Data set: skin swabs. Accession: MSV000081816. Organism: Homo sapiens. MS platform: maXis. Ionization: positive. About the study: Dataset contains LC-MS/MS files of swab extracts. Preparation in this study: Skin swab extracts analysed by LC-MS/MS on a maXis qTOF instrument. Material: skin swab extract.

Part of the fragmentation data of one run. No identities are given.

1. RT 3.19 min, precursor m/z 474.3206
{"data": {"474.326": 100, "457.304": 44, "133.088": 33, "458.300": 26, "409.244": 19, "115.077": 17, "400.473": 16, "235.152": 16, "228.126": 15, "454.304": 15, "239.150": 15, "191.126": 15, "471.931": 15, "177.112": 15, "260.187": 13, "464.452": 13, "371.236": 12, "205.136": 12, "189.062": 12, "472.265": 12, "329.152": 12, "422.217": 11, "441.242": 11, "249.167": 11, "472.401": 10, "205.099": 10, "136.935": 10, "337.223": 10}}

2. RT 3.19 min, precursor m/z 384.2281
{"data": {"133.086": 100, "89.062": 65, "177.115": 65, "384.230": 25, "221.135": 21, "155.096": 21, "178.118": 11, "243.145": 10, "133.065": 10, "309.200": 9, "90.063": 9, "382.225": 8, "219.123": 7, "199.128": 6, "265.171": 6, "153.088": 6, "284.119": 6, "102.068": 6, "195.127": 6, "347.191": 5, "107.070": 5, "134.088": 5, "369.211": 5, "147.116": 5, "195.075": 5, "103.072": 5, "191.072": 5, "349.159": 5}}

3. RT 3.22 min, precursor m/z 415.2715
{"data": {"177.114": 100, "133.085": 100, "265.153": 53, "413.203": 50, "102.058": 43, "197.109": 38, "347.023": 34, "375.940": 34, "291.819": 31, "355.176": 31, "226.085": 30, "324.188": 29, "343.115": 29, "199.101": 28, "323.176": 28, "195.123": 28, "246.183": 26, "175.096": 26, "263.164": 26, "89.064": 25, "191.088": 25, "231.097": 24, "383.231": 24, "268.148": 23, "313.198": 23, "379.666": 23, "203.039": 22, "378.244": 22}}

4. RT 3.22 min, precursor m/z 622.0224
{"data": {"622.029": 100, "620.414": 9, "540.003": 9, "527.286": 7, "558.032": 7, "103.075": 7, "558.004": 6, "477.986": 6, "619.977": 6, "553.234": 6, "332.955": 6, "541.001": 6, "429.734": 5, "604.495": 5, "433.995": 5, "534.196": 5, "248.994": 5, "575.056": 5, "274.940": 5, "411.983": 5, "397.134": 4, "566.278": 4, "620.451": 4, "442.182": 4, "475.987": 4, "414.277": 4, "391.970": 4, "226.089": 4}}

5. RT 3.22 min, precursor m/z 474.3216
{"data": {"457.301": 100, "474.328": 84, "468.245": 36, "472.281": 35, "424.262": 35, "341.184": 29, "445.729": 26, "430.716": 26, "89.061": 25, "205.111": 25, "462.846": 24, "472.255": 24, "133.089": 23, "215.140": 23, "456.745": 22, "254.166": 21, "145.059": 21, "238.060": 21, "375.715": 21, "423.689": 21, "360.230": 20, "458.313": 20, "410.247": 19, "380.239": 19, "397.217": 19, "211.143": 19, "431.712": 19, "256.063": 18}}

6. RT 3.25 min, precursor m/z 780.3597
{"data": {"657.319": 100, "777.378": 97, "143.114": 85, "103.038": 82, "189.117": 81, "405.217": 77, "314.150": 76, "177.103": 71, "693.994": 67, "693.644": 62, "661.806": 59, "173.082": 58, "778.373": 58, "645.306": 58, "221.117": 57, "240.163": 57, "185.052": 56, "709.196": 55, "260.170": 55, "649.314": 53, "226.115": 53, "599.234": 52, "763.844": 52, "311.133": 52, "270.105": 51, "743.341": 51, "130.055": 51, "380.226": 50}}

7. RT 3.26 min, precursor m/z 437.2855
{"data": {"133.086": 100, "177.115": 91, "228.120": 69, "117.093": 61, "435.237": 58, "221.135": 56, "323.054": 50, "273.064": 49, "321.186": 49, "417.678": 46, "399.758": 45, "276.984": 44, "375.195": 44, "195.104": 39, "185.171": 38, "374.248": 38, "406.245": 38, "379.117": 37, "164.032": 36, "402.252": 36, "223.149": 36, "140.068": 35, "353.222": 35, "335.225": 35, "89.058": 33, "173.063": 32, "205.093": 31, "390.091": 31}}

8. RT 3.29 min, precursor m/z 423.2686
{"data": {"103.040": 100, "133.086": 49, "136.078": 46, "353.221": 38, "89.058": 37, "421.231": 36, "221.132": 36, "97.068": 32, "166.088": 31, "110.070": 28, "103.074": 28, "397.244": 28, "185.168": 25, "128.055": 25, "391.725": 24, "179.130": 23, "421.756": 23, "178.114": 21, "273.144": 21, "286.073": 21, "369.155": 21, "207.129": 20, "358.053": 20, "149.060": 19, "129.103": 19, "291.169": 19, "243.157": 18, "104.043": 18}}

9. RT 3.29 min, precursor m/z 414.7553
{"data": {"133.088": 100, "397.236": 73, "250.139": 61, "283.174": 59, "238.132": 58, "277.145": 55, "161.119": 52, "352.155": 50, "349.233": 46, "405.194": 46, "389.237": 45, "103.039": 42, "155.101": 42, "227.096": 42, "316.164": 42, "101.060": 39, "159.095": 39, "199.105": 38, "221.133": 38, "324.174": 38, "165.088": 37, "243.151": 37, "384.262": 37, "87.044": 37, "357.161": 36, "218.095": 35, "163.097": 34, "117.054": 33}}

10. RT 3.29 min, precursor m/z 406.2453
{"data": {"406.249": 100, "89.060": 27, "196.130": 25, "205.104": 24, "276.169": 22, "351.068": 21, "227.140": 21, "351.668": 21, "114.063": 20, "115.062": 20, "200.098": 20, "337.054": 19, "392.852": 18, "136.087": 18, "217.996": 17, "372.113": 17, "358.171": 17, "155.079": 16, "176.095": 16, "340.228": 16, "367.240": 15, "323.168": 15, "280.189": 15, "376.043": 14, "143.071": 14, "242.129": 14, "292.308": 13, "371.163": 13}}

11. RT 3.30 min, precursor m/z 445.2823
{"data": {"133.086": 100, "89.060": 91, "436.774": 76, "428.260": 71, "177.111": 43, "439.248": 40, "437.274": 31, "427.287": 27, "428.759": 27, "445.288": 20, "103.076": 19, "309.189": 19, "232.133": 18, "199.126": 17, "134.091": 16, "287.174": 16, "397.192": 14, "117.091": 13, "439.754": 12, "177.093": 10, "102.067": 10, "265.170": 10, "397.245": 10, "135.093": 10, "221.140": 10, "243.154": 10, "325.220": 10, "161.116": 10}}

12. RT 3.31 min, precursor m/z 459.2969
{"data": {"133.088": 100, "89.058": 46, "131.073": 38, "451.288": 38, "453.253": 32, "130.113": 32, "145.059": 32, "442.222": 31, "132.105": 29, "421.182": 27, "450.803": 24, "129.102": 24, "186.122": 24, "325.840": 23, "286.143": 23, "238.162": 22, "254.143": 22, "177.116": 22, "456.778": 22, "307.170": 20, "219.121": 20, "139.098": 20, "164.070": 20, "299.114": 20, "204.988": 19, "457.225": 19, "368.239": 19}}

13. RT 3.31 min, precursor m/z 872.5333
{"data": {"872.540": 100, "133.089": 13, "855.522": 7, "708.324": 5, "624.829": 5, "217.135": 5, "207.147": 5, "130.112": 5, "803.373": 5, "147.066": 5, "693.784": 5, "813.915": 5, "255.155": 4, "758.349": 4, "632.164": 4, "844.049": 4, "651.345": 4, "852.312": 4, "447.238": 4, "515.212": 4, "507.256": 4, "89.059": 3, "224.950": 3, "339.181": 3, "381.242": 3, "864.892": 3, "779.845": 3, "863.437": 3}}

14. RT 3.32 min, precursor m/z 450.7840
{"data": {"449.272": 100, "193.048": 22, "440.257": 11, "131.078": 7, "177.111": 7, "255.126": 6, "448.278": 6, "439.753": 6, "167.110": 6, "133.088": 6, "445.245": 6, "447.453": 5, "381.198": 5, "448.216": 5, "89.058": 5, "420.891": 5, "431.184": 5, "448.741": 5, "396.872": 5, "440.754": 4, "442.492": 4, "357.405": 4, "142.124": 4, "199.106": 4, "448.984": 4, "242.164": 4, "431.688": 4, "373.449": 4}}

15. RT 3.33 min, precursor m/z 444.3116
{"data": {"427.290": 100, "444.318": 58, "103.039": 31, "133.085": 28, "428.287": 26, "89.059": 25, "177.114": 24, "161.120": 23, "147.104": 21, "428.776": 20, "193.050": 18, "90.064": 15, "201.126": 14, "207.121": 14, "103.077": 13, "117.089": 13, "410.229": 12, "169.096": 11, "146.092": 10, "117.061": 10, "441.996": 10, "116.093": 9, "199.125": 9, "191.092": 9, "87.046": 9, "209.105": 9, "240.136": 9, "314.147": 9}}

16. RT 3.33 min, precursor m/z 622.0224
{"data": {"622.031": 100, "619.286": 11, "540.003": 10, "564.328": 10, "393.974": 9, "558.015": 9, "215.142": 7, "434.261": 7, "415.970": 7, "187.155": 6, "620.043": 6, "147.070": 6, "396.465": 6, "619.802": 6, "413.974": 6, "225.997": 6, "494.245": 5, "274.932": 5, "619.055": 5, "435.217": 5, "527.208": 5, "89.062": 5, "161.096": 5, "287.956": 5, "535.551": 5, "208.969": 5, "333.949": 5, "319.154": 5}}

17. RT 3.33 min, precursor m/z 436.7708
{"data": {"133.088": 100, "177.110": 85, "103.075": 58, "103.046": 57, "89.060": 53, "124.084": 49, "165.110": 45, "120.082": 41, "364.249": 41, "221.166": 40, "212.147": 40, "183.103": 39, "413.719": 38, "369.167": 37, "231.112": 35, "415.249": 33, "110.069": 33, "327.197": 32, "371.831": 32, "195.117": 32, "394.204": 31, "210.205": 30, "265.175": 30, "373.681": 28, "175.124": 27, "224.066": 27, "238.138": 26, "218.093": 25}}

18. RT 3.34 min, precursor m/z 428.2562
{"data": {"133.087": 100, "199.125": 30, "393.244": 28, "89.060": 28, "237.087": 23, "193.051": 20, "311.207": 18, "421.937": 17, "161.119": 16, "155.087": 16, "95.060": 16, "359.196": 16, "330.832": 15, "425.679": 15, "104.054": 15, "347.184": 15, "195.117": 15, "351.225": 15, "305.116": 14, "242.123": 13, "426.177": 13, "217.096": 13, "365.165": 12, "129.140": 12, "237.052": 12, "87.046": 12, "209.138": 12, "279.146": 12}}

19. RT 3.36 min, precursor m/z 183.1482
{"data": {"97.970": 100, "141.961": 67, "156.138": 63, "159.951": 29, "109.032": 27, "156.117": 25, "126.008": 24, "156.163": 24, "161.113": 21, "144.093": 19, "141.938": 19, "107.948": 17, "98.015": 8}}

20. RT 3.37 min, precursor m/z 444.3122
{"data": {"427.295": 100, "444.315": 49, "193.051": 26, "428.280": 21, "133.085": 17, "437.966": 15, "336.852": 15, "442.228": 14, "237.121": 13, "206.144": 13, "237.146": 13, "129.102": 12, "365.234": 12, "104.058": 12, "155.054": 12, "219.079": 11, "239.147": 11, "409.284": 11, "210.141": 11, "230.116": 11, "352.197": 11, "103.035": 10, "184.104": 10, "212.105": 10, "118.090": 10, "206.116": 10, "317.678": 10, "103.073": 10}}

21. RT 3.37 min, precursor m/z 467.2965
{"data": {"458.790": 100, "89.058": 99, "450.277": 87, "177.111": 81, "103.040": 59, "144.076": 55, "90.065": 51, "221.141": 45, "133.087": 44, "459.289": 38, "127.093": 34, "87.047": 31, "450.773": 31, "110.068": 29, "461.766": 29, "147.070": 29, "248.139": 28, "353.225": 26, "188.107": 26, "199.123": 26, "426.285": 25, "365.661": 25, "459.794": 24, "462.207": 24, "391.240": 24, "417.226": 24, "433.728": 24, "273.139": 24}}

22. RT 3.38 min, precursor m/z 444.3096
{"data": {"427.281": 100, "133.086": 79, "444.316": 75, "442.254": 65, "399.717": 60, "147.100": 57, "389.210": 54, "307.669": 51, "156.074": 49, "238.145": 46, "316.155": 43, "379.236": 41, "429.196": 41, "265.073": 40, "310.187": 40, "375.167": 39, "99.045": 38, "295.157": 38, "361.179": 38, "385.206": 37, "228.126": 37, "229.090": 36, "111.080": 34, "86.100": 33, "191.127": 33, "103.075": 32, "401.154": 32, "382.197": 32}}

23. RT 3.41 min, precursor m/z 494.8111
{"data": {"493.298": 100, "193.050": 77, "475.220": 44, "237.071": 40, "133.087": 29, "476.223": 17, "492.252": 15, "221.141": 13, "483.278": 11, "177.113": 10, "493.240": 9, "120.081": 9, "483.774": 8, "188.108": 7, "89.060": 6, "484.790": 6, "132.102": 6, "303.166": 6, "483.225": 6, "238.078": 6, "166.086": 6, "279.174": 6, "230.154": 6, "492.299": 6, "175.098": 5, "488.303": 5, "492.045": 5, "308.146": 5}}

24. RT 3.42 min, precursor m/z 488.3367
{"data": {"471.313": 100, "488.340": 78, "133.086": 63, "177.110": 56, "89.062": 32, "486.328": 26, "486.223": 25, "221.142": 25, "243.145": 23, "483.045": 21, "478.256": 20, "480.964": 18, "192.127": 18, "124.080": 17, "139.076": 16, "145.082": 16, "396.188": 16, "481.487": 15, "103.042": 15, "226.126": 15, "411.218": 15, "84.077": 14, "201.088": 14, "191.107": 14, "486.256": 14, "337.221": 14, "221.094": 13, "251.173": 13}}

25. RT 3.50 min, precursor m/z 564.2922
{"data": {"561.311": 100, "89.059": 83, "561.813": 80, "157.100": 65, "205.137": 59, "562.329": 58, "392.248": 58, "425.185": 55, "561.543": 51, "509.499": 50, "561.470": 49, "562.422": 48, "560.812": 45, "211.144": 45, "309.192": 45, "329.189": 45, "549.935": 44, "418.173": 43, "541.284": 42, "562.271": 42, "310.234": 40, "456.888": 38, "247.129": 38, "255.107": 38, "488.758": 38, "193.050": 38, "237.100": 38, "261.153": 38}}

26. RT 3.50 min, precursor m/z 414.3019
{"data": {"397.284": 100, "414.299": 65, "195.102": 55, "412.457": 53, "110.071": 48, "233.138": 48, "159.124": 47, "130.067": 45, "368.194": 43, "103.080": 41, "204.072": 40, "264.121": 39, "290.853": 39, "205.149": 38, "321.228": 37, "161.122": 37, "211.112": 37, "89.063": 36, "102.045": 36, "162.101": 35, "203.111": 35, "143.085": 35, "190.060": 33, "327.135": 33, "121.071": 32, "163.040": 32, "171.115": 32, "398.277": 31}}

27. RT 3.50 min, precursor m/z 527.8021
{"data": {"187.142": 100, "177.112": 81, "391.215": 69, "132.106": 61, "310.195": 44, "451.807": 41, "465.306": 41, "203.143": 41, "183.162": 40, "444.708": 40, "187.076": 39, "499.075": 39, "249.102": 39, "302.690": 38, "120.068": 38, "415.204": 38, "525.246": 37, "87.046": 36, "356.219": 36, "227.076": 34, "253.120": 33, "425.891": 33, "500.227": 32, "133.083": 31, "235.101": 31, "103.038": 30, "479.378": 30, "121.087": 30}}

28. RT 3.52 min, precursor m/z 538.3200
{"data": {"133.087": 100, "177.113": 79, "89.060": 56, "538.318": 18, "221.139": 17, "103.039": 14, "265.165": 13, "243.154": 13, "527.297": 12, "175.095": 11, "533.795": 10, "459.273": 10, "182.084": 9, "520.245": 9, "519.239": 8, "478.282": 8, "193.053": 8, "526.267": 8, "155.101": 8, "442.239": 7, "150.024": 7, "346.718": 7, "199.119": 7, "230.091": 6, "464.992": 6, "531.799": 6, "353.223": 6, "134.098": 6}}

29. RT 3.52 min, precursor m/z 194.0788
{"data": {"194.081": 100, "166.050": 43, "122.060": 25, "120.054": 22, "156.032": 19, "105.072": 16, "190.004": 15, "90.961": 5}}

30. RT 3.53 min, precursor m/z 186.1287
{"data": {"163.118": 100, "186.132": 68, "89.044": 39, "167.119": 30, "115.109": 28, "123.044": 25, "99.063": 21, "145.924": 21, "114.972": 20, "145.101": 18, "127.977": 18, "139.107": 18, "127.096": 17, "100.933": 13}}

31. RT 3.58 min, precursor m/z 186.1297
{"data": {"186.131": 100, "163.115": 79, "164.117": 47, "145.104": 30, "145.137": 26, "79.026": 23, "182.131": 19, "181.119": 18, "75.025": 18, "153.958": 18, "163.938": 16, "127.095": 11, "162.102": 10, "167.813": 4}}

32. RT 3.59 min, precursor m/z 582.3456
{"data": {"133.088": 100, "177.112": 96, "175.095": 43, "221.138": 35, "243.151": 28, "579.289": 18, "89.059": 18, "103.043": 18, "510.937": 16, "201.122": 16, "489.032": 16, "567.303": 16, "131.073": 15, "555.677": 13, "170.025": 13, "375.234": 13, "102.063": 12, "134.086": 12, "138.092": 12, "239.148": 12, "580.292": 12, "200.134": 12, "412.921": 11, "580.061": 11, "217.135": 11, "295.690": 11, "577.503": 11, "580.543": 11}}

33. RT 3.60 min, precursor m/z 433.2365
{"data": {"228.123": 100, "207.125": 56, "375.240": 53, "222.116": 44, "431.219": 43, "333.152": 42, "237.136": 42, "166.088": 37, "384.851": 37, "163.109": 34, "226.100": 33, "120.080": 31, "361.351": 31, "185.079": 30, "366.232": 30, "283.812": 29, "191.071": 29, "379.728": 28, "379.142": 27, "267.133": 27, "195.090": 26, "261.131": 26, "283.176": 26, "87.058": 26, "309.190": 26, "134.094": 25, "378.108": 25, "385.708": 25}}

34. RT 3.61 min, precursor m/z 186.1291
{"data": {"163.115": 100, "186.130": 49, "127.095": 34, "145.106": 25, "135.950": 16, "97.104": 15, "141.132": 14, "99.068": 11}}

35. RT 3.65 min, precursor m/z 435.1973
{"data": {"89.059": 100, "435.195": 59, "228.122": 51, "131.074": 50, "155.102": 50, "229.125": 44, "133.086": 44, "325.661": 35, "254.152": 34, "429.222": 34, "129.107": 33, "146.094": 33, "273.084": 32, "433.232": 31, "376.270": 30, "360.771": 29, "192.106": 29, "134.086": 28, "120.081": 28, "103.065": 26, "235.119": 26, "144.077": 25, "286.148": 25, "198.089": 23, "243.120": 23, "109.030": 23, "313.111": 23, "166.083": 23}}

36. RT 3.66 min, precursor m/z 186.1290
{"data": {"163.117": 100, "186.132": 89, "145.104": 63, "168.100": 30, "127.096": 22, "164.121": 21, "129.095": 20, "128.951": 20, "111.044": 16, "139.114": 15, "169.122": 8, "82.929": 4}}

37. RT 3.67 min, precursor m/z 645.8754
{"data": {"133.086": 100, "177.109": 46, "644.135": 32, "401.193": 30, "643.399": 29, "643.900": 27, "634.882": 27, "441.266": 25, "643.259": 23, "102.069": 21, "643.996": 20, "634.626": 20, "493.004": 19, "590.646": 19, "89.058": 19, "265.165": 19, "309.192": 19, "375.228": 18, "353.184": 18, "175.097": 17, "509.778": 17, "615.290": 17, "561.824": 17, "120.088": 17, "159.076": 16, "243.147": 16, "261.176": 16, "345.146": 16}}

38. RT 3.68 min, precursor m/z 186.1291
{"data": {"186.131": 100, "163.116": 95, "145.103": 63, "143.962": 11, "96.075": 3}}

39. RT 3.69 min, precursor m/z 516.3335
{"data": {"516.341": 100, "133.088": 85, "499.304": 65, "221.138": 59, "84.084": 55, "129.101": 52, "117.057": 50, "514.544": 49, "239.113": 48, "87.044": 47, "477.509": 46, "321.692": 41, "508.518": 39, "513.457": 39, "454.917": 38, "479.224": 38, "457.015": 38, "468.695": 38, "300.253": 36, "513.494": 35, "273.115": 35, "500.299": 35, "472.767": 34, "243.181": 34, "226.067": 33, "371.137": 33, "370.857": 33, "142.051": 33}}

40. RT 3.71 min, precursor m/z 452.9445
{"data": {"133.085": 100, "177.114": 89, "103.039": 89, "450.309": 56, "203.102": 47, "217.106": 43, "419.264": 41, "402.082": 40, "139.112": 40, "165.077": 40, "362.908": 39, "156.114": 39, "199.133": 39, "349.128": 38, "179.040": 36, "450.036": 36, "303.171": 35, "84.050": 32, "129.104": 32, "275.150": 32, "298.172": 31, "437.255": 31, "254.139": 31, "218.118": 30, "256.178": 30, "110.074": 29, "349.181": 29, "407.249": 29}}

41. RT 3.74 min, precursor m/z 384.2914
{"data": {"367.271": 100, "175.134": 31, "117.093": 30, "117.122": 20, "139.077": 15, "124.083": 14, "173.143": 14, "97.103": 13, "128.067": 13, "138.135": 12, "367.083": 12, "269.132": 11, "150.093": 11, "210.113": 11, "89.062": 11, "304.206": 10, "239.151": 10, "365.196": 10, "351.217": 10, "151.098": 10, "295.208": 10, "368.270": 10, "382.133": 9, "173.065": 9, "283.166": 9, "202.132": 9, "275.199": 9, "177.140": 8}}

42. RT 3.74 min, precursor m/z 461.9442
{"data": {"133.085": 100, "89.061": 59, "221.133": 35, "456.227": 26, "199.126": 23, "279.165": 21, "279.137": 19, "459.241": 19, "95.088": 19, "133.061": 17, "458.206": 17, "193.095": 17, "210.078": 16, "360.201": 16, "366.225": 16, "412.826": 15, "418.279": 15, "419.140": 15, "460.324": 15, "153.066": 14, "310.202": 14, "264.125": 14, "270.197": 14, "191.088": 14, "291.122": 14, "447.236": 14, "149.096": 14, "139.052": 14}}

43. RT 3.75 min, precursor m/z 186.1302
{"data": {"186.129": 100, "163.116": 50, "145.105": 46, "123.119": 17, "127.099": 15, "145.146": 11, "164.120": 11, "89.042": 11, "146.106": 11, "109.100": 11, "181.129": 11, "151.115": 10, "143.087": 3}}

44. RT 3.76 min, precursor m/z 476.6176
{"data": {"133.085": 100, "177.111": 81, "89.064": 57, "221.137": 27, "254.145": 26, "124.080": 25, "407.355": 24, "459.093": 24, "407.165": 24, "305.186": 23, "103.039": 23, "459.272": 22, "473.526": 22, "445.941": 21, "354.135": 21, "199.129": 20, "110.073": 20, "349.166": 19, "351.191": 18, "210.116": 18, "183.143": 18, "126.107": 18, "445.099": 18, "315.126": 17, "117.091": 16, "121.066": 16, "179.128": 16, "339.145": 16}}

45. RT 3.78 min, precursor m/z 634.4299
{"data": {"634.437": 100, "632.424": 26, "632.330": 25, "161.117": 24, "429.504": 18, "632.374": 17, "597.599": 16, "173.123": 16, "624.561": 16, "554.898": 15, "221.141": 15, "129.103": 15, "133.087": 15, "177.127": 15, "174.054": 14, "508.723": 14, "578.053": 14, "189.097": 14, "492.269": 13, "536.934": 13, "230.107": 13, "304.240": 13, "517.201": 13, "102.059": 13, "132.079": 12, "271.124": 12, "518.321": 12, "116.086": 12}}

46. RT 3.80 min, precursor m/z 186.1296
{"data": {"186.131": 100, "163.117": 69, "145.103": 49, "181.129": 14, "127.093": 13, "75.029": 12, "164.114": 12, "153.064": 11, "151.116": 10, "101.041": 9, "116.975": 9, "163.964": 8, "85.029": 8, "180.030": 7, "163.939": 5}}

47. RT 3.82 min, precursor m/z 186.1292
{"data": {"186.131": 100, "163.115": 87, "145.106": 55, "99.063": 24, "164.116": 21, "163.152": 15, "146.105": 13, "127.091": 13, "170.155": 10, "168.120": 9, "143.958": 9, "97.968": 9, "183.132": 8, "149.131": 7, "140.015": 7, "145.933": 6, "167.122": 6, "163.080": 5}}

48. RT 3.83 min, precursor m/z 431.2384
{"data": {"344.369": 100, "228.120": 91, "301.179": 88, "372.199": 80, "286.110": 77, "202.108": 71, "101.097": 66, "217.105": 65, "414.255": 63, "256.114": 58, "138.126": 56, "371.186": 56, "204.107": 54, "209.146": 53, "146.060": 52, "237.069": 51, "312.116": 51, "193.054": 50, "221.115": 50, "413.727": 49, "164.084": 48, "284.134": 46, "177.107": 46, "243.128": 44, "251.079": 43, "264.131": 43, "224.205": 42, "394.246": 41}}

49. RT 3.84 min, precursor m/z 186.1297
{"data": {"186.131": 100, "163.114": 81, "145.104": 45, "127.095": 21, "146.112": 13, "169.120": 12, "116.071": 9, "141.128": 9, "140.094": 8, "163.146": 8, "167.102": 7, "158.120": 7, "75.049": 6, "113.966": 6, "181.129": 6, "164.116": 6, "181.975": 5, "100.064": 5, "145.954": 5}}

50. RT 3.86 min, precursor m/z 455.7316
{"data": {"193.051": 100, "237.069": 23, "103.074": 22, "361.720": 22, "194.057": 20, "375.197": 20, "319.137": 17, "330.163": 17, "149.018": 16, "338.226": 15, "350.778": 15, "219.140": 14, "423.257": 14, "447.727": 14, "131.072": 14, "247.164": 13, "129.103": 13, "239.749": 13, "396.143": 12, "197.122": 12, "202.132": 12, "133.087": 12, "240.234": 12, "101.059": 12, "160.978": 12, "208.096": 12, "241.156": 12, "349.132": 12}}

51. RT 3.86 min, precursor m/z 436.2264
{"data": {"193.051": 100, "133.088": 70, "417.225": 51, "313.110": 38, "434.275": 38, "219.116": 37, "352.190": 34, "311.142": 34, "238.073": 32, "436.229": 30, "103.075": 29, "231.048": 29, "247.130": 28, "320.182": 28, "215.129": 27, "377.188": 27, "217.122": 27, "233.121": 25, "202.110": 24, "222.150": 24, "324.057": 23, "411.250": 23, "237.077": 23, "210.116": 23, "278.072": 22, "311.226": 22, "347.176": 22, "280.244": 21}}
